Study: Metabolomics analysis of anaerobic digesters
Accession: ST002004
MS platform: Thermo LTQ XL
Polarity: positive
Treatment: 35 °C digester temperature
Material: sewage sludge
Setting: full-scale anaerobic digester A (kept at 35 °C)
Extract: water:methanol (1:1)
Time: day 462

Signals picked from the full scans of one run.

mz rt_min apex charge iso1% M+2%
200.023 12.58 3.7e5 - - -
286.129 12.58 1.2e4 - - -
268.085 12.58 1.0e4 - - -
219.097 12.59 1.4e4 - - -
286.254 12.59 8.1e3 - - -
324.076 12.61 1.7e4 - - -
79.990 12.61 1.5e4 - - -
459.634 12.61 1.1e4 - - -
220.941 12.61 9.5e3 - - -
165.109 12.62 7.5e4 - - -
286.122 12.62 2.7e4 - - -
82.026 12.62 2.6e4 - - -
601.188 12.62 1.0e4 - - -
286.099 12.64 1.8e4 - - -
117.113 12.65 9.4e3 - - -
325.072 12.67 9.4e4 - - -
286.121 12.67 4.7e4 - - -
59.061 12.67 3.1e4 - - -
308.104 12.67 2.0e4 - - -
346.163 12.67 1.9e4 - - -
120.968 12.67 1.4e4 - - -
324.061 12.67 1.2e4 - - -
81.044 12.67 1.1e4 - - -
326.066 12.68 6.4e4 - - -
74.096 12.70 9.3e4 - - -
180.987 12.70 3.2e4 - - -
261.087 12.70 1.1e4 - - -
104.107 12.71 3.1e4 - - -
391.224 12.71 9.9e3 - - -
507.327 12.73 3.2e4 - - -
449.215 12.73 2.9e4 - - -
118.086 12.73 2.0e4 - - -
80.947 12.74 3.1e4 - - -
268.102 12.74 3.0e4 - - -
288.202 12.74 1.9e4 - - -
258.110 12.74 1.3e4 - - -
179.035 12.74 1.3e4 - - -
114.892 12.77 1.0e4 - - -
288.109 12.78 1.7e5 - - -
192.141 12.78 1.0e5 - - -
286.108 12.78 5.2e4 - - -
308.089 12.78 2.5e4 - - -
80.947 12.78 1.8e4 - - -
212.086 12.80 3.3e4 - - -
204.141 12.80 2.4e4 - - -
286.122 12.80 2.4e4 - - -
611.355 12.80 1.1e4 - - -
194.695 12.80 9.0e3 - - -
205.081 12.80 8.3e3 - - -
270.093 12.80 8.2e3 - - -
136.940 12.81 3.1e5 - - -
326.067 12.81 5.8e4 1 23 -
345.170 12.81 3.2e4 - - -
364.091 12.81 3.1e4 - - -
286.099 12.81 1.7e4 - - -
311.095 12.81 1.6e4 - - -
164.103 12.83 1.4e4 - - -
179.035 12.83 9.0e3 - - -
325.072 12.84 8.0e4 - - -
243.287 12.84 1.0e4 - - -
268.097 12.86 4.9e4 - - -
164.106 12.86 3.7e4 - - -
288.119 12.86 2.0e4 - - -
80.993 12.86 1.1e4 - - -
277.061 12.86 8.5e3 - - -
306.263 12.86 7.8e3 - - -
165.109 12.87 1.1e5 - - -
122.964 12.87 2.4e4 - - -
64.017 12.87 1.4e4 - - -
158.984 12.87 7.7e3 - - -
601.188 12.89 1.2e4 - - -
131.162 12.89 8.0e3 - - -
139.991 12.90 8.0e3 - - -
458.638 12.92 1.5e4 - - -
98.975 12.92 1.1e4 - - -
308.101 12.93 1.6e4 - - -
136.940 12.96 2.9e5 - - -
170.128 12.96 3.5e4 - - -
176.139 12.96 3.0e4 - - -
288.117 12.96 3.0e4 - - -
112.895 12.96 1.9e4 - - -
375.250 12.96 1.4e4 - - -
382.028 12.98 1.6e4 - - -
370.295 12.98 1.1e4 - - -
308.087 12.98 9.1e3 - - -
261.130 12.98 9.0e3 - - -
220.941 12.98 8.2e3 - - -
286.108 13.01 3.5e4 - - -
289.113 13.02 1.4e4 - - -
305.157 13.02 1.3e4 - - -
123.091 13.04 2.2e5 - - -
88.075 13.05 8.9e4 - - -
306.263 13.08 1.0e4 - - -
139.989 13.08 7.7e3 - - -
326.067 13.10 5.3e4 - - -
261.130 13.10 1.4e4 - - -
508.332 13.10 9.4e3 - - -
158.985 13.10 7.7e3 - - -
324.061 13.11 1.1e4 - - -
206.046 13.13 1.1e4 - - -
124.095 13.14 1.6e4 - - -
114.892 13.14 1.1e4 - - -
178.125 13.16 5.1e4 - - -
268.098 13.16 2.3e4 - - -
146.094 13.16 2.0e4 - - -
217.104 13.16 1.3e4 - - -
345.170 13.16 1.3e4 - - -
80.947 13.16 1.3e4 - - -
308.088 13.16 1.1e4 - - -
288.119 13.16 1.1e4 - - -
391.284 13.17 1.2e4 - - -
123.091 13.18 3.1e5 - - -
480.279 13.18 9.3e3 - - -
146.018 13.18 9.1e3 - - -
138.938 13.20 2.7e4 - - -
458.346 13.20 1.7e4 - - -
164.118 13.20 1.3e4 - - -
146.099 13.20 1.1e4 - - -
524.305 13.20 1.1e4 - - -
165.109 13.21 1.7e5 1 8 -
325.072 13.24 5.6e4 - - -
96.921 13.24 3.2e4 - - -
286.108 13.24 2.7e4 - - -
114.091 13.24 1.5e4 - - -
286.121 13.26 2.7e4 - - -
82.026 13.26 1.7e4 - - -
140.001 13.27 1.3e5 - - -
366.054 13.27 1.3e4 - - -
164.098 13.27 1.3e4 - - -
273.166 13.27 8.2e3 - - -
165.013 13.29 4.1e4 - - -
419.276 13.29 3.8e4 - - -
193.144 13.29 9.0e3 - - -
279.158 13.30 2.3e4 - - -
464.305 13.30 1.4e4 - - -
286.099 13.30 1.1e4 - - -
74.096 13.32 1.2e5 - - -
158.996 13.32 6.4e4 - - -
81.987 13.32 5.7e4 - - -
193.142 13.32 8.6e3 - - -
326.068 13.33 3.8e4 - - -
345.170 13.33 7.9e3 - - -
402.046 13.35 1.0e4 - - -
311.095 13.35 1.0e4 - - -
286.108 13.36 3.1e4 - - -
98.918 13.36 1.4e4 - - -
386.072 13.36 1.0e4 - - -
60.045 13.36 9.6e3 - - -
261.130 13.36 8.0e3 - - -
200.026 13.36 7.7e3 - - -
180.987 13.38 1.5e4 - - -
146.018 13.38 9.3e3 - - -
184.045 13.38 8.1e3 - - -
164.094 13.38 7.8e3 - - -
165.109 13.39 2.1e5 - - -
325.073 13.39 4.8e4 - - -
123.091 13.41 3.7e5 - - -
118.086 13.42 3.9e4 - - -
286.122 13.42 1.9e4 - - -
222.151 13.42 1.6e4 - - -
158.985 13.42 1.4e4 - - -
306.263 13.42 8.1e3 - - -
192.141 13.44 1.1e5 - - -
284.084 13.44 1.7e4 - - -
269.100 13.44 1.4e4 - - -
420.280 13.45 1.1e4 - - -
370.294 13.45 1.1e4 - - -
508.331 13.45 1.1e4 - - -
164.106 13.47 5.9e4 - - -
104.107 13.47 2.5e4 - - -
146.094 13.47 2.0e4 - - -
164.099 13.47 1.9e4 - - -
212.086 13.47 1.6e4 - - -
77.071 13.47 1.5e4 - - -
122.964 13.47 1.1e4 - - -
199.180 13.47 1.0e4 - - -
546.399 13.48 8.3e3 - - -
131.117 13.50 7.7e4 - - -
164.140 13.50 1.3e4 - - -
524.305 13.50 7.9e3 - - -
261.130 13.50 7.7e3 - - -
278.955 13.51 9.0e4 - - -
98.975 13.51 2.5e4 - - -
223.009 13.51 8.9e3 - - -
338.967 13.53 1.0e5 - - -
101.070 13.53 4.2e4 - - -
420.970 13.53 2.0e4 - - -
305.087 13.53 1.1e4 - - -
158.996 13.54 3.7e5 - - -
436.944 13.54 1.6e4 - - -
180.978 13.56 3.7e5 - - -
222.004 13.56 9.3e4 - - -
193.143 13.57 7.8e3 - - -
200.026 13.60 5.1e4 - - -
326.064 13.60 2.3e4 - - -
339.970 13.60 1.2e4 - - -
267.171 13.60 8.3e3 - - -
384.082 13.62 4.1e4 - - -
96.921 13.62 1.7e4 - - -
181.981 13.62 1.4e4 - - -
298.994 13.62 1.3e4 - - -
114.091 13.62 1.3e4 - - -
455.346 13.62 1.2e4 - - -
262.041 13.62 9.8e3 - - -
98.918 13.62 9.3e3 - - -
167.110 13.62 8.5e3 - - -
320.523 13.62 7.7e3 - - -
268.096 13.63 2.9e4 - - -
158.985 13.63 1.8e4 - - -
286.122 13.63 1.7e4 - - -
185.021 13.63 1.0e4 - - -
309.098 13.64 2.4e4 - - -
165.050 13.64 1.7e4 - - -
213.934 13.64 1.2e4 - - -
256.953 13.64 9.9e3 - - -
302.305 13.64 9.0e3 - - -
98.975 13.66 3.2e4 - - -
158.012 13.67 2.0e5 - - -
286.107 13.67 1.6e4 - - -
164.123 13.67 9.7e3 - - -
324.060 13.67 9.1e3 - - -
81.520 13.69 1.2e4 - - -
496.955 13.69 1.2e4 - - -
164.127 13.69 8.8e3 - - -
191.022 13.69 8.0e3 - - -
165.109 13.70 2.8e5 - - -
198.185 13.70 2.8e4 - - -
204.141 13.70 1.6e4 - - -
177.006 13.70 1.2e4 - - -
200.032 13.70 1.2e4 - - -
524.305 13.70 1.1e4 - - -
153.089 13.70 9.6e3 - - -
164.106 13.72 5.7e4 - - -
150.094 13.72 1.7e4 - - -
274.187 13.72 1.2e4 - - -
98.975 13.73 3.2e4 - - -
112.895 13.73 1.7e4 - - -
200.014 13.73 1.5e4 - - -
260.196 13.75 1.8e4 - - -
158.983 13.75 1.5e4 - - -
164.079 13.75 1.5e4 - - -
124.086 13.75 8.6e3 - - -
120.966 13.76 1.9e5 - - -
309.099 13.76 2.6e4 - - -
474.973 13.76 2.1e4 - - -
104.107 13.76 1.5e4 - - -
611.353 13.76 9.2e3 - - -
83.060 13.76 8.4e3 - - -
180.978 13.78 3.1e5 - - -
146.099 13.78 1.4e4 - - -
117.113 13.78 1.3e4 - - -
194.695 13.78 8.6e3 - - -
158.001 13.78 8.3e3 - - -
240.999 13.79 1.2e5 - - -
242.087 13.79 1.9e4 - - -
168.122 13.79 1.0e4 - - -
298.994 13.79 9.9e3 - - -
207.159 13.79 9.7e3 - - -
223.009 13.79 9.1e3 - - -
98.975 13.81 2.7e4 - - -
201.019 13.81 1.1e4 - - -
286.108 13.84 1.9e4 - - -
268.103 13.84 1.7e4 - - -
143.994 13.84 9.6e3 - - -
164.116 13.85 2.9e4 - - -
98.975 13.85 2.0e4 - - -
164.120 13.87 1.6e4 - - -
176.139 13.88 2.3e4 - - -
151.096 13.88 1.4e4 - - -
378.320 13.88 7.9e3 - - -
197.960 13.88 7.7e3 - - -
166.112 13.90 1.9e4 - - -
256.948 13.90 1.3e4 - - -
320.522 13.90 7.6e3 - - -
118.086 13.91 3.0e4 - - -
112.895 13.91 2.1e4 - - -
77.071 13.91 2.1e4 - - -
96.922 13.91 1.9e4 - - -
123.091 13.93 3.6e5 - - -
508.331 13.93 9.3e3 - - -
81.520 13.94 1.1e4 - - -
356.472 13.94 9.6e3 - - -
262.042 13.96 1.1e4 - - -
524.306 13.96 1.1e4 - - -
164.122 13.96 9.5e3 - - -
222.026 13.96 8.4e3 - - -
307.487 13.96 7.6e3 - - -
287.116 13.97 1.2e5 - - -
240.015 13.97 2.4e4 - - -
158.986 13.97 1.6e4 - - -
256.939 13.99 1.3e4 - - -
59.073 13.99 8.7e3 - - -
74.096 14.00 1.1e5 - - -
326.067 14.00 2.4e4 - - -
414.321 14.00 1.6e4 - - -
289.112 14.00 1.1e4 - - -
611.354 14.00 1.1e4 - - -
261.047 14.00 1.0e4 - - -
177.006 14.00 9.8e3 - - -
105.042 14.01 3.7e4 - - -
200.018 14.01 3.6e4 - - -
59.059 14.01 2.9e4 - - -
59.061 14.01 2.4e4 - - -
286.120 14.01 1.6e4 - - -
167.110 14.01 9.4e3 - - -
194.695 14.01 8.3e3 - - -
98.975 14.03 1.9e4 - - -
286.108 14.03 1.5e4 - - -
185.021 14.03 1.0e4 - - -
420.279 14.04 9.0e3 - - -
243.287 14.06 1.5e4 - - -
166.116 14.06 1.3e4 - - -
165.109 14.07 2.6e5 - - -
123.091 14.09 3.4e5 - - -
158.996 14.09 3.3e5 - - -
204.141 14.09 1.7e4 - - -
59.073 14.09 7.8e3 - - -
82.026 14.10 1.5e4 - - -
455.347 14.10 1.4e4 - - -
325.072 14.12 2.6e4 - - -
213.934 14.12 1.9e4 - - -
164.096 14.12 1.1e4 - - -
480.279 14.12 9.6e3 - - -
122.964 14.13 1.2e4 - - -
180.978 14.15 2.6e5 - - -
98.975 14.15 3.7e4 - - -
303.067 14.15 1.7e4 - - -
143.994 14.15 1.0e4 - - -
287.116 14.18 1.2e5 - - -
268.098 14.18 2.8e4 - - -
464.305 14.18 1.7e4 - - -
191.022 14.18 1.2e4 - - -
146.099 14.18 1.1e4 - - -
194.695 14.18 8.9e3 - - -
158.984 14.19 1.6e4 - - -
200.028 14.21 3.2e4 - - -
200.030 14.21 1.4e4 - - -
325.072 14.22 2.3e4 - - -
146.094 14.22 2.1e4 - - -
307.488 14.22 1.0e4 - - -
223.010 14.22 9.4e3 - - -
287.116 14.24 7.9e4 - - -
260.196 14.24 7.8e3 - - -
193.143 14.25 7.9e3 - - -
325.072 14.27 2.5e4 - - -
199.001 14.27 1.4e4 - - -
139.992 14.27 9.9e3 - - -
259.060 14.27 8.1e3 - - -
166.106 14.28 1.7e5 - - -
200.018 14.28 4.1e4 - - -
286.107 14.28 1.7e4 - - -
181.981 14.28 1.3e4 - - -
218.997 14.28 1.3e4 - - -
197.960 14.28 8.5e3 - - -
98.975 14.30 2.8e4 - - -
146.980 14.30 1.2e4 - - -
496.955 14.30 1.1e4 - - -
356.472 14.30 1.1e4 - - -
217.104 14.30 1.0e4 - - -
192.052 14.30 1.0e4 - - -
207.159 14.30 8.9e3 - - -
59.060 14.31 2.3e4 - - -
277.477 14.34 1.5e4 - - -
184.045 14.35 3.0e5 1 5 10
225.021 14.35 8.7e3 - - -
202.056 14.37 5.6e4 - - -
83.060 14.37 8.5e3 - - -
168.123 14.37 7.9e3 - - -
166.106 14.38 1.6e5 - - -
183.061 14.38 1.2e5 1 11 -
165.050 14.38 1.1e5 1 12 -
301.008 14.38 5.4e4 - - -
77.071 14.38 2.3e4 - - -
322.990 14.38 2.3e4 - - -
105.042 14.38 2.0e4 - - -
124.024 14.38 1.7e4 - - -
81.520 14.38 1.6e4 - - -
225.072 14.38 1.4e4 - - -
223.010 14.38 1.2e4 - - -
287.116 14.40 9.7e4 1 17 -
282.013 14.40 5.7e4 - - -
142.034 14.40 2.2e4 - - -
300.024 14.40 2.1e4 - - -
256.939 14.40 1.2e4 - - -
102.033 14.40 1.1e4 - - -
206.027 14.40 1.1e4 - - -
217.104 14.40 1.0e4 - - -
194.696 14.40 9.0e3 - - -
200.019 14.41 4.9e4 - - -
185.046 14.41 3.6e4 - - -
175.118 14.41 3.3e4 - - -
146.093 14.41 2.9e4 - - -
324.061 14.41 1.1e4 - - -
200.009 14.41 1.0e4 - - -
185.058 14.43 1.5e4 - - -
159.015 14.43 1.1e4 - - -
199.180 14.43 9.5e3 - - -
192.544 14.43 9.4e3 - - -
82.026 14.44 1.7e4 - - -
370.295 14.44 1.2e4 - - -
